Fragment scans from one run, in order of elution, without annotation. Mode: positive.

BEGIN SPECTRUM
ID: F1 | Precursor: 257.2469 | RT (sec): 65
89.055[0.31]
99.045[0.25]
123.022[0.29]
163.073[1.00]
164.076[0.49]
168.140[0.28]
172.986[0.27]
173.040[0.26]
175.148[0.30]
205.032[0.49]
221.154[0.18]
233.080[0.40]
235.073[0.68]
239.071[0.48]
END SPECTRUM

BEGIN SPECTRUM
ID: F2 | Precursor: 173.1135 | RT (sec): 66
123.107[0.20]
155.107[1.00]
156.105[0.24]
173.113[0.63]
END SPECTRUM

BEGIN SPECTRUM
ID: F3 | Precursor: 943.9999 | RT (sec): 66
225.064[0.08]
288.295[0.02]
368.988[0.06]
389.029[0.05]
398.752[0.04]
442.834[0.07]
507.864[0.03]
545.905[0.09]
736.131[0.14]
789.976[0.04]
799.128[0.05]
848.964[0.04]
850.398[0.03]
930.649[0.03]
931.697[0.04]
944.003[1.00]
END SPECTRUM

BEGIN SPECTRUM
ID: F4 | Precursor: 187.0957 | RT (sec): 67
97.926[0.08]
98.054[0.04]
98.071[0.06]
110.974[0.20]
127.077[0.14]
141.078[0.15]
141.092[0.39]
151.015[0.13]
151.050[0.05]
163.035[0.15]
169.089[0.16]
187.092[1.00]
END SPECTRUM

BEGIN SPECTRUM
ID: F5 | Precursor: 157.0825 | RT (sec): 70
93.068[0.11]
94.071[0.14]
97.027[0.19]
100.994[0.14]
110.082[0.08]
110.099[0.11]
111.048[0.11]
124.980[0.12]
139.061[0.10]
140.162[0.04]
157.081[1.00]
END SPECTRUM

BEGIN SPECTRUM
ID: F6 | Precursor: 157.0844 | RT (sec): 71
97.066[0.10]
109.098[0.07]
111.085[0.05]
112.073[0.13]
139.109[0.16]
157.082[1.00]
END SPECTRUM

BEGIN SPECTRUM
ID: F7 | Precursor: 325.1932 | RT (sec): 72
107.087[0.95]
153.055[0.65]
165.167[0.93]
183.081[0.43]
191.181[0.61]
196.090[0.45]
217.011[1.00]
243.041[0.70]
249.143[0.65]
251.124[0.74]
265.255[0.51]
269.121[0.70]
285.065[0.91]
285.184[0.53]
297.136[0.42]
311.881[0.84]
313.096[0.49]
314.786[0.46]
END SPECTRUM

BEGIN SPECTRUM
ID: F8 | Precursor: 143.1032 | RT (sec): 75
107.088[0.54]
108.092[0.36]
125.065[0.37]
125.096[1.00]
131.962[0.16]
143.107[0.76]
END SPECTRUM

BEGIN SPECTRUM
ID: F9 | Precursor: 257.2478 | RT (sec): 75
96.047[0.26]
103.076[0.64]
117.093[0.23]
130.079[0.34]
163.072[1.00]
179.109[0.23]
187.015[0.24]
205.049[0.35]
205.176[0.27]
215.032[0.24]
215.199[0.37]
217.082[0.22]
223.094[0.31]
228.176[0.35]
232.996[0.30]
239.105[0.30]
239.196[0.26]
248.051[0.36]
END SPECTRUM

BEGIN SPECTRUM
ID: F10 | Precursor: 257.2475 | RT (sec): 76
85.102[0.77]
105.030[1.00]
108.083[0.70]
112.071[0.75]
117.091[0.72]
131.105[0.88]
145.010[0.59]
153.037[0.54]
163.078[0.70]
205.019[0.66]
205.049[0.60]
212.934[0.83]
215.004[0.52]
223.135[0.78]
233.064[0.66]
238.222[0.67]
239.129[0.58]
248.081[0.63]
END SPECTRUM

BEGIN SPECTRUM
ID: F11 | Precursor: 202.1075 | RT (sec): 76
105.036[0.64]
123.077[0.71]
167.111[0.56]
183.062[0.42]
185.085[1.00]
190.826[0.20]
197.025[0.48]
END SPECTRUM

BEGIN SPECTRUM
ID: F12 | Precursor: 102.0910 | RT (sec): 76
102.092[1.00]
END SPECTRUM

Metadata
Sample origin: Homo sapiens
Instrument: maXis
Sample: treatment: decomposition of donor body outdoors; clinical group: deceased; material: skin swab; extract: 80% methanol; method: reverse phase C18, positive ESI, maXis II
Study: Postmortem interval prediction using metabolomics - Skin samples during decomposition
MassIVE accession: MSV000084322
